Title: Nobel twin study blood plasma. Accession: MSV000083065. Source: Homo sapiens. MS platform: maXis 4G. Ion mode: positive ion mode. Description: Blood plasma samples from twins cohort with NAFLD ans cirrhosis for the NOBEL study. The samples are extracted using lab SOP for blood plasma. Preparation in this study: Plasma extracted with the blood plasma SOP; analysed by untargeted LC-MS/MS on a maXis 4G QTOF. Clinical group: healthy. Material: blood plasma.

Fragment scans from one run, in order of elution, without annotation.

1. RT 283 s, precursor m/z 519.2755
81.056 -- 13
123.053 -- 9
123.080 -- 12
137.062 -- 10
137.134 -- 12
164.920 -- 24
165.983 -- 10
168.019 -- 12
173.018 -- 10
202.012 -- 12
245.938 -- 11
247.926 -- 11
264.013 -- 9
367.213 -- 10
400.938 -- 11
402.199 -- 11
404.120 -- 11
498.908 -- 11
500.994 -- 10
507.508 -- 25
516.784 -- 11
519.268 -- 100

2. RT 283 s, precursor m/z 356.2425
85.027 -- 24
93.069 -- 13
104.104 -- 9
109.100 -- 9
135.115 -- 10
136.084 -- 17
143.088 -- 10
160.992 -- 9
172.047 -- 14
181.083 -- 11
199.090 -- 12
207.110 -- 8
229.983 -- 9
246.110 -- 10
255.211 -- 22
278.159 -- 8
278.182 -- 10
287.095 -- 10
292.126 -- 8
293.981 -- 10
301.094 -- 10
356.242 -- 100

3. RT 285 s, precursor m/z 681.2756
104.104 -- 10
212.096 -- 11
219.078 -- 9
227.122 -- 20
240.128 -- 15
255.210 -- 13
279.230 -- 10
285.127 -- 19
296.931 -- 12
299.140 -- 100
300.147 -- 22
301.149 -- 10
332.134 -- 9
412.284 -- 10
429.169 -- 65
430.168 -- 21
441.126 -- 11
450.180 -- 9
556.223 -- 9
589.146 -- 10
609.199 -- 10
667.308 -- 10

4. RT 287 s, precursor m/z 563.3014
135.117 -- 8
137.133 -- 9
141.000 -- 10
151.071 -- 8
165.033 -- 8
200.952 -- 8
223.089 -- 10
241.056 -- 8
243.097 -- 9
263.172 -- 11
293.069 -- 8
295.045 -- 11
376.930 -- 9
394.226 -- 13
413.694 -- 9
459.170 -- 10
462.426 -- 14
489.137 -- 9
498.486 -- 9
560.345 -- 12
561.334 -- 8
563.306 -- 100

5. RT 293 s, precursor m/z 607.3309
139.070 -- 10
184.076 -- 17
198.120 -- 10
229.161 -- 12
269.135 -- 13
271.969 -- 10
273.039 -- 15
281.121 -- 11
299.091 -- 12
339.966 -- 10
341.105 -- 11
412.242 -- 10
414.074 -- 10
424.972 -- 12
429.999 -- 14
518.490 -- 11
520.054 -- 11
526.841 -- 11
532.025 -- 10
588.286 -- 12
597.817 -- 17
607.334 -- 100

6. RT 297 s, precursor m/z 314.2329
85.028 -- 90
86.034 -- 7
150.973 -- 7
152.978 -- 7
167.072 -- 6
170.048 -- 7
174.993 -- 7
192.959 -- 9
200.053 -- 8
208.871 -- 8
214.145 -- 7
215.021 -- 7
227.118 -- 10
250.082 -- 7
253.106 -- 7
255.112 -- 11
255.153 -- 22
256.176 -- 8
262.129 -- 7
283.097 -- 7
297.121 -- 10
314.230 -- 100

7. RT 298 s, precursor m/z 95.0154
94.066 -- 16
95.015 -- 100
95.077 -- 10

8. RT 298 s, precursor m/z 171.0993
97.989 -- 9
115.053 -- 9
123.078 -- 7
137.013 -- 7
137.965 -- 8
143.035 -- 12
153.129 -- 4
154.035 -- 9
162.007 -- 10
171.099 -- 100

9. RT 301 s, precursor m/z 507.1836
117.069 -- 16
123.083 -- 17
136.921 -- 38
154.933 -- 47
190.949 -- 37
195.960 -- 22
271.202 -- 27
309.144 -- 16
344.140 -- 17
361.150 -- 25
364.197 -- 18
435.237 -- 23
443.143 -- 100
444.139 -- 40
444.172 -- 23
445.159 -- 34
462.156 -- 23
464.116 -- 16
466.167 -- 25
467.156 -- 16
484.166 -- 16
490.329 -- 19

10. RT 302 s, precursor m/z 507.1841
136.921 -- 23
138.950 -- 13
145.105 -- 13
159.107 -- 13
190.950 -- 15
210.047 -- 19
271.212 -- 26
299.135 -- 18
309.148 -- 30
316.224 -- 15
335.221 -- 18
343.137 -- 38
363.181 -- 25
383.003 -- 16
413.252 -- 13
425.129 -- 18
441.104 -- 19
443.142 -- 100
444.142 -- 25
464.134 -- 17
484.168 -- 31
504.353 -- 32

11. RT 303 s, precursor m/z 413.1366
81.068 -- 11
106.049 -- 8
107.080 -- 9
142.938 -- 100
143.927 -- 9
156.093 -- 8
159.114 -- 9
160.950 -- 18
162.947 -- 9
182.106 -- 10
197.134 -- 8
253.191 -- 15
254.201 -- 38
274.215 -- 8
297.101 -- 8
314.946 -- 11
339.054 -- 8
343.173 -- 8
355.072 -- 9
361.212 -- 8
391.003 -- 8
393.188 -- 9

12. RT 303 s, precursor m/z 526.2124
133.099 -- 10
136.923 -- 33
154.932 -- 24
157.105 -- 13
163.114 -- 11
183.090 -- 12
219.112 -- 10
246.917 -- 11
256.984 -- 11
327.162 -- 13
328.166 -- 14
335.271 -- 11
345.173 -- 24
363.183 -- 20
364.188 -- 17
425.139 -- 12
430.890 -- 12
443.071 -- 12
443.146 -- 100
444.141 -- 11
484.163 -- 11
502.180 -- 18

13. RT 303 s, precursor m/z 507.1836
136.921 -- 30
154.934 -- 22
193.926 -- 13
229.955 -- 13
234.946 -- 16
253.193 -- 18
327.166 -- 27
328.160 -- 17
335.221 -- 73
343.143 -- 30
359.143 -- 15
361.138 -- 13
381.202 -- 13
407.113 -- 22
425.130 -- 21
426.136 -- 15
441.094 -- 18
443.138 -- 100
443.183 -- 17
444.146 -- 38
466.116 -- 17
484.181 -- 21

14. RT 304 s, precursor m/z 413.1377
81.074 -- 6
97.062 -- 15
121.011 -- 7
133.095 -- 6
142.938 -- 100
145.105 -- 6
159.117 -- 6
181.120 -- 8
182.111 -- 7
186.136 -- 12
197.133 -- 19
198.138 -- 11
229.077 -- 6
253.195 -- 12
254.200 -- 31
271.207 -- 10
272.209 -- 17
334.125 -- 6
339.216 -- 7
352.174 -- 8
377.198 -- 6
411.209 -- 8

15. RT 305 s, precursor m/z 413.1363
122.104 -- 8
142.907 -- 6
142.939 -- 100
145.102 -- 7
146.105 -- 7
155.089 -- 12
160.947 -- 10
171.083 -- 6
179.098 -- 6
188.148 -- 6
199.149 -- 6
202.109 -- 7
237.111 -- 6
253.194 -- 17
254.203 -- 27
272.203 -- 13
312.133 -- 17
330.653 -- 9
337.171 -- 6
347.082 -- 8
371.182 -- 7
413.142 -- 12

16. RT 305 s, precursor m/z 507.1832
154.938 -- 32
157.100 -- 19
172.941 -- 24
177.955 -- 29
208.963 -- 26
211.932 -- 25
230.982 -- 23
270.199 -- 28
271.211 -- 19
299.231 -- 28
327.166 -- 23
363.184 -- 35
385.135 -- 20
423.088 -- 22
443.079 -- 20
443.138 -- 100
464.118 -- 24
466.156 -- 23
484.159 -- 24
485.177 -- 25
503.180 -- 22
505.219 -- 24

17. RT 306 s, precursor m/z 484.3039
85.066 -- 12
95.014 -- 16
104.109 -- 67
105.035 -- 13
130.893 -- 13
151.072 -- 35
154.934 -- 18
175.074 -- 13
184.072 -- 100
189.169 -- 21
203.101 -- 13
258.117 -- 22
266.831 -- 13
273.166 -- 13
274.026 -- 14
305.212 -- 12
363.180 -- 19
396.007 -- 14
425.124 -- 32
443.139 -- 15
461.194 -- 14
467.299 -- 19

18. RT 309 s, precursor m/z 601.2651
111.077 -- 10
123.118 -- 10
156.080 -- 11
174.892 -- 11
184.072 -- 45
190.055 -- 10
201.990 -- 11
212.130 -- 19
225.101 -- 34
271.147 -- 24
271.200 -- 16
272.013 -- 11
299.138 -- 100
300.141 -- 20
303.036 -- 17
303.129 -- 23
318.948 -- 14
321.131 -- 14
329.126 -- 11
337.204 -- 10
428.340 -- 14
564.309 -- 13

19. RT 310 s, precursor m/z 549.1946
95.011 -- 10
97.066 -- 11
107.089 -- 12
153.128 -- 40
161.005 -- 12
167.934 -- 10
184.071 -- 22
203.034 -- 100
204.041 -- 32
205.039 -- 11
227.179 -- 12
247.931 -- 12
250.909 -- 11
270.012 -- 11
307.996 -- 10
345.147 -- 14
355.140 -- 13
386.182 -- 10
422.685 -- 11
507.501 -- 22
519.598 -- 14
528.219 -- 11

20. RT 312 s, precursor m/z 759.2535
163.042 -- 12
181.054 -- 10
235.064 -- 76
236.068 -- 7
253.074 -- 80
254.078 -- 9
271.085 -- 88
272.088 -- 12
279.054 -- 12
285.070 -- 11
289.092 -- 5
297.064 -- 14
315.075 -- 33
431.174 -- 15
432.178 -- 4
475.164 -- 21
476.174 -- 4
519.153 -- 100
520.159 -- 24
521.154 -- 5
537.165 -- 47
538.169 -- 13

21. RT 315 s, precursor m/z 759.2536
161.030 -- 11
163.041 -- 33
167.036 -- 10
235.064 -- 73
236.062 -- 12
253.074 -- 90
254.074 -- 15
271.086 -- 82
272.087 -- 10
279.055 -- 13
285.064 -- 11
297.062 -- 14
315.075 -- 38
333.085 -- 15
431.179 -- 22
475.166 -- 18
476.171 -- 17
519.106 -- 12
519.156 -- 100
520.157 -- 38
537.163 -- 55
538.166 -- 15

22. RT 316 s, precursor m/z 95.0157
82.960 -- 4
91.087 -- 3
95.016 -- 100

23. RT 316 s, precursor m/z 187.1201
84.958 -- 43
85.070 -- 31
107.080 -- 18
115.035 -- 20
115.969 -- 14
116.948 -- 19
128.952 -- 24
134.054 -- 18
136.948 -- 15
137.014 -- 23
141.071 -- 14
144.996 -- 24
145.120 -- 17
145.952 -- 23
149.003 -- 15
153.093 -- 14
154.055 -- 22
154.979 -- 19
163.118 -- 58
165.076 -- 22
181.038 -- 24
187.122 -- 100

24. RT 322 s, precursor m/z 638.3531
93.070 -- 14
173.005 -- 11
193.105 -- 10
198.088 -- 14
265.826 -- 11
268.956 -- 9
269.127 -- 12
323.030 -- 11
327.237 -- 13
353.198 -- 14
386.199 -- 10
387.878 -- 10
421.135 -- 11
447.136 -- 10
461.328 -- 17
462.018 -- 11
462.327 -- 37
463.315 -- 16
499.186 -- 11
605.333 -- 15
636.349 -- 10
638.360 -- 100

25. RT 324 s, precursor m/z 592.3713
84.966 -- 17
86.101 -- 15
153.027 -- 14
172.136 -- 14
184.072 -- 76
217.033 -- 43
269.182 -- 16
271.212 -- 18
339.254 -- 30
361.046 -- 16
416.328 -- 31
417.334 -- 35
418.349 -- 14
511.236 -- 21
530.657 -- 19
561.588 -- 16
572.258 -- 26
574.315 -- 26
589.266 -- 19
590.223 -- 16
590.313 -- 25
592.370 -- 100

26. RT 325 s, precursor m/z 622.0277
167.940 -- 2
170.967 -- 2
187.943 -- 2
210.924 -- 3
223.931 -- 3
227.923 -- 3
228.911 -- 3
243.941 -- 3
246.921 -- 3
269.936 -- 4
274.935 -- 3
291.932 -- 2
316.944 -- 3
331.956 -- 4
351.963 -- 3
393.973 -- 2
413.975 -- 3
475.994 -- 5
540.006 -- 21
541.019 -- 4
558.022 -- 4
622.029 -- 100

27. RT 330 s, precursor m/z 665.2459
100.081 -- 16
163.055 -- 20
229.094 -- 28
233.092 -- 42
238.073 -- 16
269.095 -- 30
303.141 -- 15
315.099 -- 49
315.131 -- 31
333.112 -- 16
397.146 -- 20
425.144 -- 25
429.114 -- 16
443.138 -- 36
461.162 -- 23
511.178 -- 24
511.214 -- 21
512.204 -- 17
529.208 -- 100
530.232 -- 21
546.186 -- 20
631.238 -- 26

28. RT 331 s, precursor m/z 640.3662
135.115 -- 10
136.039 -- 14
141.019 -- 13
146.091 -- 14
146.110 -- 15
185.128 -- 19
225.921 -- 23
253.198 -- 12
256.119 -- 12
289.227 -- 12
299.139 -- 14
401.976 -- 12
413.304 -- 17
419.898 -- 10
420.726 -- 10
464.343 -- 27
465.338 -- 18
467.295 -- 10
481.258 -- 10
580.066 -- 10
598.278 -- 15
640.366 -- 100

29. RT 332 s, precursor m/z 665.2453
129.101 -- 25
143.083 -- 28
162.055 -- 25
177.102 -- 42
188.071 -- 33
205.100 -- 35
215.079 -- 25
229.095 -- 23
243.117 -- 24
267.117 -- 24
315.102 -- 54
315.139 -- 75
333.109 -- 88
425.148 -- 33
443.142 -- 35
462.162 -- 26
466.171 -- 27
511.196 -- 34
512.202 -- 37
528.199 -- 34
529.210 -- 100
530.207 -- 37

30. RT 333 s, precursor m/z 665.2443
84.077 -- 20
162.061 -- 14
188.072 -- 33
205.100 -- 22
269.089 -- 20
270.103 -- 17
291.101 -- 13
315.094 -- 48
315.134 -- 83
316.138 -- 15
333.109 -- 29
334.115 -- 20
341.117 -- 14
443.137 -- 19
461.156 -- 14
494.286 -- 13
511.199 -- 27
512.196 -- 18
529.210 -- 100
530.221 -- 22
587.242 -- 14
660.458 -- 16

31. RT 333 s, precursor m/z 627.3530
119.085 -- 10
145.100 -- 7
161.131 -- 13
175.146 -- 7
201.161 -- 9
278.177 -- 7
280.191 -- 9
299.141 -- 8
321.258 -- 12
339.269 -- 18
340.271 -- 9
381.317 -- 8
414.303 -- 100
415.304 -- 21
416.305 -- 11
432.315 -- 32
433.306 -- 14
450.325 -- 28
583.249 -- 9
590.333 -- 14
608.346 -- 8
624.036 -- 7

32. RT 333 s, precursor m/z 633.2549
80.949 -- 15
84.042 -- 13
104.110 -- 14
131.085 -- 19
145.061 -- 13
226.110 -- 13
228.964 -- 17
239.119 -- 25
268.121 -- 15
299.138 -- 100
300.140 -- 40
323.143 -- 15
400.338 -- 14
402.074 -- 12
419.337 -- 14
427.156 -- 18
516.201 -- 13
535.103 -- 15
536.992 -- 13
627.074 -- 15
631.300 -- 18
633.248 -- 13

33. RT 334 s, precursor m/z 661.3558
173.133 -- 23
189.128 -- 14
197.130 -- 13
223.147 -- 22
279.208 -- 16
297.216 -- 13
315.102 -- 20
315.124 -- 18
325.210 -- 14
333.110 -- 13
421.313 -- 38
439.325 -- 33
449.307 -- 27
450.307 -- 17
467.316 -- 100
468.330 -- 19
485.327 -- 80
486.328 -- 49
487.334 -- 19
488.269 -- 13
529.203 -- 14
661.363 -- 30

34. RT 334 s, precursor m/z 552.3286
104.108 -- 9
133.100 -- 12
177.113 -- 12
184.073 -- 100
198.959 -- 11
211.059 -- 9
220.107 -- 10
229.927 -- 8
257.073 -- 9
282.963 -- 9
309.090 -- 9
353.025 -- 10
360.259 -- 8
369.244 -- 9
392.014 -- 11
420.957 -- 9
445.286 -- 10
456.650 -- 8
526.982 -- 8
527.981 -- 11
534.319 -- 20
552.336 -- 75

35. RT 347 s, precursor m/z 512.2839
104.105 -- 72
119.085 -- 14
125.000 -- 51
131.083 -- 15
133.095 -- 21
158.999 -- 13
184.074 -- 100
199.023 -- 42
207.122 -- 12
255.209 -- 42
258.111 -- 15
273.220 -- 33
274.228 -- 19
301.217 -- 52
302.218 -- 28
311.259 -- 16
319.226 -- 98
320.231 -- 21
349.028 -- 16
382.005 -- 15
417.206 -- 18
464.694 -- 14

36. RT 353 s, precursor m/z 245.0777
93.070 -- 10
101.059 -- 13
110.032 -- 14
130.009 -- 13
130.075 -- 8
136.932 -- 13
162.005 -- 11
163.001 -- 12
168.016 -- 14
194.987 -- 14
198.992 -- 11
199.096 -- 16
213.974 -- 12
216.097 -- 14
221.979 -- 13
225.092 -- 15
245.079 -- 100

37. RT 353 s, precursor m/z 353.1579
82.911 -- 11
132.104 -- 10
137.062 -- 13
166.983 -- 9
169.097 -- 16
172.112 -- 8
179.088 -- 9
183.015 -- 10
191.913 -- 10
198.135 -- 10
213.164 -- 18
225.108 -- 10
235.121 -- 9
237.124 -- 10
261.957 -- 9
290.888 -- 9
293.174 -- 10
295.089 -- 12
321.225 -- 9
333.220 -- 10
349.122 -- 11
353.163 -- 100

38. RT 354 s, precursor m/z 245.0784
85.100 -- 11
99.080 -- 7
109.100 -- 7
112.969 -- 10
113.060 -- 7
121.099 -- 6
125.990 -- 9
146.984 -- 7
155.088 -- 9
163.002 -- 7
164.154 -- 4
203.003 -- 5
209.164 -- 8
223.059 -- 8
232.080 -- 9
245.076 -- 100

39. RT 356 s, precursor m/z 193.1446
76.925 -- 7
82.066 -- 29
83.072 -- 100
84.080 -- 5
90.903 -- 7
93.068 -- 20
126.999 -- 8
129.058 -- 16
130.010 -- 13
130.070 -- 10
135.043 -- 29
136.051 -- 13
138.068 -- 11
138.127 -- 9
151.158 -- 13
151.977 -- 9
152.973 -- 10
157.822 -- 8
162.094 -- 12
165.008 -- 9
168.945 -- 12
188.995 -- 8

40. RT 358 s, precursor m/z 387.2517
100.990 -- 11
105.065 -- 11
109.100 -- 10
125.089 -- 10
131.084 -- 17
143.078 -- 10
149.134 -- 10
155.086 -- 16
157.104 -- 10
168.025 -- 12
173.095 -- 11
182.065 -- 10
199.152 -- 12
200.115 -- 10
233.146 -- 11
245.153 -- 15
253.214 -- 10
261.187 -- 10
346.894 -- 13
351.237 -- 33
369.251 -- 36
387.255 -- 100

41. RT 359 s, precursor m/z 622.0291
80.054 -- 5
89.057 -- 5
102.065 -- 4
125.991 -- 3
146.094 -- 3
177.113 -- 3
186.959 -- 3
227.929 -- 4
228.909 -- 4
244.922 -- 3
247.932 -- 5
267.939 -- 4
270.002 -- 3
290.923 -- 3
349.966 -- 3
351.962 -- 3
444.374 -- 3
455.990 -- 5
477.987 -- 6
540.014 -- 13
620.402 -- 4
622.028 -- 100

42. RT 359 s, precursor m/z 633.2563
86.095 -- 19
89.061 -- 83
124.080 -- 70
133.085 -- 32
137.063 -- 21
155.096 -- 24
159.106 -- 32
177.114 -- 47
196.086 -- 21
199.127 -- 35
221.133 -- 23
253.128 -- 21
272.092 -- 23
285.836 -- 21
299.138 -- 46
372.925 -- 21
440.290 -- 21
489.069 -- 23
489.941 -- 25
576.068 -- 20
595.275 -- 28
633.256 -- 100

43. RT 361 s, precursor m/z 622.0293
173.133 -- 3
210.918 -- 5
227.927 -- 6
228.907 -- 3
229.928 -- 3
232.919 -- 6
245.938 -- 3
248.910 -- 3
274.938 -- 3
287.945 -- 6
373.962 -- 7
413.976 -- 4
415.321 -- 5
444.366 -- 3
455.990 -- 3
477.990 -- 3
540.006 -- 13
558.018 -- 4
600.259 -- 3
619.266 -- 5
620.407 -- 3
622.028 -- 100

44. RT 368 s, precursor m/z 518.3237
86.096 -- 22
104.108 -- 52
121.103 -- 20
123.079 -- 17
184.075 -- 93
184.222 -- 21
194.018 -- 21
237.034 -- 18
284.168 -- 32
299.132 -- 17
315.011 -- 19
349.122 -- 17
395.223 -- 100
413.232 -- 63
431.251 -- 86
432.245 -- 49
449.253 -- 75
469.339 -- 38
477.246 -- 43
495.261 -- 26
498.489 -- 47
518.328 -- 98

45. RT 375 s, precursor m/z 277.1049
81.071 -- 9
112.994 -- 9
119.081 -- 18
135.079 -- 12
145.095 -- 10
149.023 -- 12
151.042 -- 14
161.054 -- 10
173.087 -- 15
173.135 -- 11
175.068 -- 9
179.181 -- 11
187.163 -- 9
189.110 -- 15
219.114 -- 11
237.138 -- 13
251.972 -- 11
254.056 -- 12
258.157 -- 10
275.108 -- 10
275.264 -- 12
277.105 -- 100

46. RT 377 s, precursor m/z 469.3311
105.070 -- 49
121.065 -- 23
121.101 -- 21
131.085 -- 31
133.100 -- 33
135.119 -- 20
145.102 -- 32
157.101 -- 23
159.115 -- 24
161.132 -- 26
175.147 -- 46
176.149 -- 25
177.125 -- 25
187.150 -- 20
211.145 -- 20
215.180 -- 28
237.153 -- 46
239.155 -- 24
295.250 -- 24
434.303 -- 21
453.343 -- 24
469.326 -- 100

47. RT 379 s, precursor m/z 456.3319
85.027 -- 8
98.087 -- 7
121.099 -- 6
130.158 -- 8
137.095 -- 6
151.066 -- 6
169.084 -- 6
177.167 -- 7
189.168 -- 6
192.062 -- 6
197.050 -- 6
259.202 -- 6
262.258 -- 6
263.099 -- 7
266.103 -- 6
277.220 -- 12
281.106 -- 19
291.124 -- 10
299.116 -- 7
343.107 -- 8
397.115 -- 8
456.337 -- 100

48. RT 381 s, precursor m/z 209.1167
83.023 -- 4
84.958 -- 6
97.027 -- 4
105.075 -- 4
106.072 -- 7
117.068 -- 4
123.035 -- 4
131.000 -- 5
135.045 -- 6
139.042 -- 17
140.042 -- 10
142.995 -- 4
153.056 -- 15
162.004 -- 3
163.112 -- 4
175.093 -- 4
186.131 -- 6
209.119 -- 100

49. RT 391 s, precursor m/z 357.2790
85.027 -- 24
86.027 -- 14
121.064 -- 10
121.100 -- 23
133.100 -- 13
173.131 -- 18
218.117 -- 11
227.109 -- 12
235.155 -- 10
249.063 -- 11
252.158 -- 10
255.139 -- 10
255.210 -- 10
262.186 -- 12
268.149 -- 12
301.066 -- 12
306.680 -- 14
317.138 -- 10
337.221 -- 15
339.271 -- 15
341.214 -- 18
357.284 -- 100

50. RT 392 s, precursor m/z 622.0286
123.117 -- 2
125.991 -- 2
217.121 -- 2
227.926 -- 3
243.940 -- 5
245.938 -- 3
246.920 -- 4
267.937 -- 2
289.945 -- 6
329.955 -- 3
351.955 -- 3
391.179 -- 3
393.975 -- 6
394.960 -- 2
413.979 -- 5
415.974 -- 3
455.987 -- 3
475.996 -- 4
477.984 -- 5
540.004 -- 10
558.006 -- 5
622.032 -- 100

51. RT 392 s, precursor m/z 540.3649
86.096 -- 6
102.093 -- 3
104.105 -- 29
125.000 -- 9
137.124 -- 3
169.975 -- 4
173.120 -- 3
184.072 -- 74
185.076 -- 7
202.168 -- 4
214.924 -- 3
250.912 -- 3
258.106 -- 5
259.109 -- 4
314.974 -- 4
391.240 -- 3
415.270 -- 3
447.148 -- 3
464.350 -- 3
507.501 -- 5
522.348 -- 7
540.368 -- 100

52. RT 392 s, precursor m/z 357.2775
77.001 -- 9
81.070 -- 12
99.041 -- 10
101.056 -- 9
109.064 -- 8
130.085 -- 9
133.101 -- 9
158.929 -- 10
161.116 -- 9
177.162 -- 10
179.016 -- 10
189.162 -- 8
194.101 -- 8
195.140 -- 13
205.042 -- 8
215.174 -- 17
223.168 -- 8
235.167 -- 8
243.210 -- 11
293.206 -- 8
338.267 -- 8
357.281 -- 100

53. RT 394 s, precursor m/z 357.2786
121.100 -- 11
133.109 -- 5
161.131 -- 7
163.118 -- 9
163.150 -- 6
182.130 -- 6
187.144 -- 7
195.142 -- 5
201.167 -- 10
202.174 -- 5
203.177 -- 8
221.129 -- 5
235.169 -- 7
243.173 -- 7
247.172 -- 10
257.226 -- 6
261.182 -- 8
275.205 -- 7
321.252 -- 7
339.271 -- 7
341.166 -- 6
357.279 -- 100

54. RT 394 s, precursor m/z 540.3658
83.085 -- 10
104.106 -- 42
119.076 -- 17
124.999 -- 23
184.073 -- 100
185.078 -- 30
216.065 -- 10
223.168 -- 12
253.022 -- 13
265.078 -- 11
309.131 -- 10
329.135 -- 15
338.048 -- 11
366.116 -- 10
379.175 -- 11
390.239 -- 11
398.161 -- 11
485.274 -- 16
498.993 -- 13
517.814 -- 11
524.352 -- 11
540.369 -- 80

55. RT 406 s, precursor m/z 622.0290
147.115 -- 3
173.133 -- 4
212.912 -- 4
255.207 -- 12
256.216 -- 3
273.216 -- 2
289.941 -- 2
290.921 -- 2
291.936 -- 3
311.950 -- 2
352.953 -- 2
411.297 -- 2
413.983 -- 2
430.304 -- 2
437.209 -- 2
448.313 -- 2
449.262 -- 3
455.983 -- 2
475.991 -- 3
477.994 -- 3
540.004 -- 6
622.030 -- 100

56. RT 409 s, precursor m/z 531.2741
107.087 -- 2
111.043 -- 3
118.085 -- 9
119.085 -- 100
120.088 -- 9
133.065 -- 17
135.081 -- 4
136.083 -- 2
177.094 -- 2
243.103 -- 2
263.128 -- 11
397.204 -- 6
411.172 -- 3
415.209 -- 3
531.275 -- 9

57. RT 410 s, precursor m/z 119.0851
77.935 -- 11
87.526 -- 14
119.087 -- 100

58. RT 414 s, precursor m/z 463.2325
117.069 -- 13
131.032 -- 19
141.019 -- 24
145.066 -- 10
149.062 -- 13
163.082 -- 10
175.075 -- 20
180.968 -- 12
184.072 -- 59
191.107 -- 99
192.111 -- 27
205.122 -- 37
217.122 -- 11
245.151 -- 28
246.160 -- 9
285.179 -- 11
287.203 -- 100
288.211 -- 16
289.195 -- 9
297.182 -- 12
321.173 -- 11
463.234 -- 14

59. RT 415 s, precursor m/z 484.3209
127.032 -- 14
129.022 -- 6
129.047 -- 9
145.099 -- 5
148.123 -- 5
173.133 -- 7
185.101 -- 17
186.101 -- 18
225.112 -- 6
251.058 -- 5
267.209 -- 5
335.256 -- 15
336.250 -- 7
336.270 -- 5
363.247 -- 14
364.255 -- 10
381.260 -- 15
440.330 -- 100
441.333 -- 19
442.329 -- 12
446.197 -- 7
484.319 -- 60

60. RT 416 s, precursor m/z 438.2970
82.064 -- 3
86.096 -- 4
95.085 -- 3
104.106 -- 4
124.998 -- 6
135.117 -- 3
138.056 -- 3
152.002 -- 4
169.097 -- 4
184.073 -- 100
185.074 -- 10
227.221 -- 3
264.268 -- 6
320.136 -- 3
397.793 -- 3
405.180 -- 4
418.271 -- 3
418.317 -- 3
429.334 -- 3
435.047 -- 4
436.337 -- 4
438.300 -- 87

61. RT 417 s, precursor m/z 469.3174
104.107 -- 22
124.999 -- 12
133.102 -- 4
145.099 -- 3
173.135 -- 4
184.074 -- 100
185.057 -- 3
185.076 -- 5
192.994 -- 4
199.147 -- 4
205.155 -- 3
214.091 -- 3
259.109 -- 3
264.870 -- 3
285.254 -- 5
325.181 -- 3
355.193 -- 3
409.181 -- 4
434.205 -- 6
450.292 -- 4
451.314 -- 4
469.320 -- 69

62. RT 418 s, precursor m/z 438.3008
87.105 -- 14
133.098 -- 12
145.107 -- 16
166.960 -- 11
183.991 -- 9
184.073 -- 35
189.105 -- 9
203.049 -- 12
211.217 -- 12
243.178 -- 11
266.066 -- 10
280.219 -- 12
301.208 -- 10
327.153 -- 11
335.669 -- 12
353.079 -- 11
381.242 -- 11
383.136 -- 11
383.326 -- 11
391.203 -- 11
434.214 -- 15
438.306 -- 100

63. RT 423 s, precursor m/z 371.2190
85.027 -- 7
133.098 -- 10
138.039 -- 8
155.141 -- 6
158.044 -- 6
159.117 -- 7
184.943 -- 6
195.134 -- 8
205.096 -- 6
217.017 -- 5
231.146 -- 6
248.045 -- 8
252.932 -- 7
291.138 -- 8
295.123 -- 7
311.285 -- 7
316.680 -- 6
336.266 -- 6
337.162 -- 6
369.202 -- 11
369.240 -- 12
371.220 -- 100
